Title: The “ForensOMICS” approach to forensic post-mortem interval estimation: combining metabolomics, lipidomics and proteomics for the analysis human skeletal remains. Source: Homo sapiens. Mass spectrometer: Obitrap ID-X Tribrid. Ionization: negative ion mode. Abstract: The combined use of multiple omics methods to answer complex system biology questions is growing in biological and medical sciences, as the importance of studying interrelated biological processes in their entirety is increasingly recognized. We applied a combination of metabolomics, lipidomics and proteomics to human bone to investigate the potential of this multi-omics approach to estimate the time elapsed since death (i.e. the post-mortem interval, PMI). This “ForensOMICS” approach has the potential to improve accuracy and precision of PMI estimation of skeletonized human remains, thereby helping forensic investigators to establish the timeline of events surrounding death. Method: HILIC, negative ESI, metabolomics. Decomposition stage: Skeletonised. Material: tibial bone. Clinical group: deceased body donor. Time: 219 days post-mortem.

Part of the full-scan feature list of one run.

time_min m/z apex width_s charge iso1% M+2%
13.73 965.839 3.6e4 11 1 76 59
13.73 1001.883 3.6e4 7 1 98 -
13.73 1112.851 3.1e4 10 - - -
13.73 1085.827 2.8e4 7 - - -
13.74 1017.838 4.7e4 6 1 71 -
13.76 939.823 3.2e4 8 1 72 52
13.77 918.846 3.3e4 7 - - -
13.90 990.792 3.8e4 90 - - -
13.90 1079.837 3.1e4 24 - - -
13.91 947.912 3.7e4 10 - - -
13.91 829.835 3.3e4 7 - - -
13.94 923.904 6.3e4 7 1 31 -
13.94 1056.776 3.5e4 56 - - -
13.94 643.374 3.1e4 2 - - -
13.96 895.881 1.4e5 8 1 88 26
13.97 980.759 6.8e4 85 - - -
13.99 1055.774 4.6e4 70 - - -
14.01 979.758 1.1e5 85 - - -
14.05 989.790 9.0e4 116 - - -
14.05 1121.995 2.8e4 6 1 87 -
14.05 830.535 2.7e4 12 - - -
14.06 869.866 3.4e4 7 1 79 -
14.12 1110.857 3.7e4 46 - - -
14.12 993.870 3.2e4 8 - - -
14.12 879.813 2.9e4 5 - - -
14.13 1003.899 9.4e4 7 1 84 33
14.13 1071.887 3.7e4 6 1 68 -
14.14 971.889 3.7e4 7 1 88 58
14.17 961.928 7.3e4 8 1 70 28
14.19 945.873 3.2e4 6 1 90 -
14.21 675.700 3.0e4 5 - - -
14.21 1045.871 2.8e4 7 1 83 -
14.21 977.884 6.8e4 7 1 90 29
14.22 1109.853 3.9e4 85 - - -
14.37 949.928 6.9e4 6 1 80 26
14.38 857.866 2.7e4 8 - - -
14.40 377.242 2.7e4 5 - - -
14.41 923.913 4.7e4 8 1 92 -
14.48 1119.881 8.3e4 110 1 96 62
14.57 963.943 1.5e5 6 1 68 28
14.64 937.928 1.5e5 7 1 67 25
14.72 749.736 3.0e4 6 1 55 -
14.73 703.731 4.2e4 6 1 58 -
14.74 911.912 5.3e4 8 - - -
14.75 912.916 5.0e4 5 1 33 -
